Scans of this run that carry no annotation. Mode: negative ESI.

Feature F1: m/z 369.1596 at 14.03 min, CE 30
strong (>30%): 51.0665 193.0862 205.0862 340.2363

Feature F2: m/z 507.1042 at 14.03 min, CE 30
strong (>30%): 461.1003
medium (5-30%): 80.0517 82.0207 102.9130 103.9810 164.8438 249.9673 328.1784 329.0016 343.0018 347.0141 473.3776

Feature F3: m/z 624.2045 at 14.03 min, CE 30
strong (>30%): 92.6711 98.1974 137.4361 329.4218 359.8634 599.1624 606.4919

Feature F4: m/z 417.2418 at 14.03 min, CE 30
strong (>30%): 72.0520 93.0447 100.0874 399.2001

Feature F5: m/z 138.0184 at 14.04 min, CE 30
strong (>30%): 50.5450 52.3240 77.8283 90.4945 92.6743 114.5355 131.5605

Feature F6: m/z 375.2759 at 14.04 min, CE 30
strong (>30%): 54.8009 57.0704 69.4200 80.3419 86.6497 91.3837 92.6739 340.4735

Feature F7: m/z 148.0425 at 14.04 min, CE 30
strong (>30%): 54.7158 59.0247 69.2842 70.4726 70.7244 102.8203

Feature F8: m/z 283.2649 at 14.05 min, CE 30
strong (>30%): 117.1152 127.0254 272.2334 273.8901

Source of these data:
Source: Mus musculus
Acquired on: Thermo Q Exactive Orbitrap
Strain: C57BL/6
Method: negative mode
Material: kidney
Treatment: unilateral ischemia-reperfusion (UIR)
Time: day 21 after surgery
This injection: chromatography: Reversed phase; ACQUITY UPLC® HSS T3 column
Data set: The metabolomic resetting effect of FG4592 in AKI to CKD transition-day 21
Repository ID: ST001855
